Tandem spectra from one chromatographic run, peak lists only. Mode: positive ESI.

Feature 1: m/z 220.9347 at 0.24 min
178.123 999
119.049 826
58.066 471
90.977 299
163.039 245
135.044 77
91.055 75
59.074 44
159.065 32
60.081 23

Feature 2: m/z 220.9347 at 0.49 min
178.123 999
119.049 796
58.066 487
90.977 350
163.039 240
135.044 89
91.055 79
59.074 47
159.065 28

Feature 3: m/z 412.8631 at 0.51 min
250.939 999
232.928 791
301.141 775
189.016 392
328.082 375
80.948 330
171.006 202
82.946 182
273.954 138
327.078 115
282.905 108
255.944 108
90.977 92
302.144 58
370.129 56
300.916 53
85.066 52
204.933 51
95.086 47
89.060 47
214.917 44
72.081 43

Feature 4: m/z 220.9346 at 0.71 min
178.123 999
119.049 819
58.066 492
90.977 317
163.039 247
135.044 79
91.055 78
59.074 45
159.065 26
160.076 23
60.082 22
163.075 21

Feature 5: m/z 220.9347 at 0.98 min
178.123 999
119.049 830
58.066 498
90.977 356
163.039 251
135.044 87
91.055 73
59.074 44
159.065 29

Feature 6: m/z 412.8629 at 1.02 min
250.939 999
232.928 682
301.141 678
80.948 363
189.016 362
328.081 281
171.005 210
273.955 189
82.946 171
255.944 157
370.129 113
90.977 110
89.060 93
234.961 90
327.077 56
214.918 56
101.060 49
85.065 48
300.917 48
107.967 45
302.146 43
204.934 41

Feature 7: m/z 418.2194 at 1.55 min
119.086 999
120.089 678
121.092 178

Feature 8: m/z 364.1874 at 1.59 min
120.058 999
123.117 177
301.293 125
80.948 61
257.267 46
145.050 38
121.061 35
146.073 33
80.027 28
288.861 28
81.071 28
164.933 21
164.918 21

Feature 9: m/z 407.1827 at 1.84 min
360.324 999
407.183 463
361.327 268
80.949 232
90.977 86
82.946 80
164.920 40
89.060 26
98.105 24
362.331 24
220.935 23

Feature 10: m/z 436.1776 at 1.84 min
119.086 999
120.089 141

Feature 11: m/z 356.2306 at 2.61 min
191.107 999
177.128 921
121.065 191
192.110 141
178.131 129
296.295 109
299.164 71
91.058 61
328.863 51
90.977 39
57.071 33
95.086 23
278.886 21

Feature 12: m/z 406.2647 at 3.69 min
360.323 999
361.326 189
406.265 88
90.977 48
69.092 30
69.088 24
232.928 23

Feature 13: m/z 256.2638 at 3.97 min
256.264 999
250.939 614
232.928 501
204.933 338
222.944 329
84.960 150
176.938 148
194.949 118
120.981 69
245.960 55
102.971 54
227.950 51
214.917 49
186.923 35
138.991 34
95.086 31
158.927 24
69.013 24
104.107 24
251.945 23
81.071 22
199.955 21

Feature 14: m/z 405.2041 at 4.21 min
360.324 999
337.216 337
359.198 138
90.977 131
338.221 83
250.939 72
232.929 48
80.949 44
220.934 41
360.206 34
352.833 22
164.921 21

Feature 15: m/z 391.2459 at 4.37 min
149.023 999
391.246 185
71.086 127
167.034 91
57.071 72
150.027 68

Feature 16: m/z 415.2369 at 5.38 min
313.205 999
331.216 590
314.209 145
119.086 135
295.194 128
336.221 85
332.219 75
354.232 54
149.012 53
178.020 41
327.220 35
177.007 25
369.231 24
131.002 24
345.231 22
89.060 20

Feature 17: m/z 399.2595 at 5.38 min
161.030 999
179.040 130
162.031 109
202.056 51
333.248 42
313.274 39
71.086 34
129.055 31
399.259 30
147.065 28
85.102 23
101.060 22

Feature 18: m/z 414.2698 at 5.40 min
313.205 999
331.216 608
295.194 118
119.086 77
336.221 70
301.141 48
354.232 48
149.012 47
189.016 36
369.231 27
327.220 26
345.231 21

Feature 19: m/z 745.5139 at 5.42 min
313.205 999
331.216 557
369.231 198
415.237 154
295.194 127
314.209 123
387.242 118
336.221 105
332.219 60
354.232 59
327.220 37
149.012 31
178.020 31
89.060 30
370.233 29
345.231 26
416.242 25
388.246 22

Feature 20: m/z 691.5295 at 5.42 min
691.531 999
453.300 122
379.263 96
80.949 33
435.289 27
452.300 26
184.074 26
454.302 19
378.269 19
98.107 17
76.949 17
89.060 16
90.977 16
335.256 15
107.967 13
157.067 12
380.269 11
413.310 8
141.033 6
133.086 6
295.201 5
220.934 5

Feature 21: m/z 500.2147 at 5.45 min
443.163 999
425.151 361
444.167 222
466.179 201
353.266 168
236.149 135
453.183 115
426.154 94
441.183 92
97.026 78
313.205 69
260.960 62
105.070 55
423.173 51
467.183 49
331.216 46
80.949 45
445.167 45
71.086 40
85.102 39
457.179 39
454.188 38

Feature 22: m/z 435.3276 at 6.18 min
149.023 999
388.317 424
167.034 142
389.320 133
71.086 115
68.923 100
90.977 86
57.071 63
435.327 51
89.061 25
80.949 24
109.102 23

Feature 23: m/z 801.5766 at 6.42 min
341.237 999
359.247 296
323.225 186
397.263 127
342.240 116
364.253 115
69.034 104
443.269 92
415.273 83
155.070 70
178.020 48
382.264 38
360.251 37
355.252 36
219.174 36
383.285 34
324.228 24
149.012 23
444.275 22
398.266 21

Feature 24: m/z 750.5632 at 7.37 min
750.563 999
184.073 978
340.321 149
86.097 51
123.117 43
185.077 34
98.106 34
130.086 30
283.262 29
84.081 23
81.071 22
368.351 22
102.092 21

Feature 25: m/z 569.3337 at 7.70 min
323.062 999
254.963 524
405.140 464
272.974 222
339.057 217
240.984 212
325.077 208
324.063 184
337.041 184
274.989 183
407.156 134
406.141 127
268.979 119
337.078 113
256.979 110
254.999 104
258.994 104
255.963 80
341.072 77
368.352 76
421.131 60
357.067 52

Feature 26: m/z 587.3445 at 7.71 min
474.314 999
418.251 428
475.317 323
419.254 111
427.252 102
362.188 91
530.376 66
60.045 55
291.233 49
123.117 40
57.071 39
105.001 38
476.321 37
80.949 36
81.070 36
105.070 34
95.086 34
202.108 32
298.274 28
122.055 28
531.381 28
428.255 27

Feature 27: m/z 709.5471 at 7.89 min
184.074 999
185.077 292
186.078 151
86.097 65
118.050 39
125.000 28

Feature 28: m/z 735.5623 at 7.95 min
184.074 999
185.077 281
186.078 151
86.097 69
500.395 55
236.149 50
472.364 30
125.000 27
482.384 23

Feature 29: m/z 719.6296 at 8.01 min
184.074 999
380.316 299
116.071 172
719.630 156
378.300 93
86.097 50
381.320 49
70.066 48
439.390 43
60.082 39
352.284 29
95.086 26
81.071 22

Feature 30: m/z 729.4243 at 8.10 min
427.252 999
184.074 350
428.254 270
229.001 216
303.181 171
104.107 167
297.064 152
281.069 134
265.075 120
279.090 110
247.012 110
295.085 103
237.098 64
213.006 60
347.152 59
405.141 57
315.075 49
197.012 47
132.102 45
86.097 44
323.062 43
214.986 42

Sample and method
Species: Mus musculus
Instrument: Q Exactive Plus
Study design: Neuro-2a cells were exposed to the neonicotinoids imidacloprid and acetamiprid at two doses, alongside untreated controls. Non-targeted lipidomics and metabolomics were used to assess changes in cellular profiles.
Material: cells
Treatment: acetamiprid
Strain: Neuro-2a
Dataset: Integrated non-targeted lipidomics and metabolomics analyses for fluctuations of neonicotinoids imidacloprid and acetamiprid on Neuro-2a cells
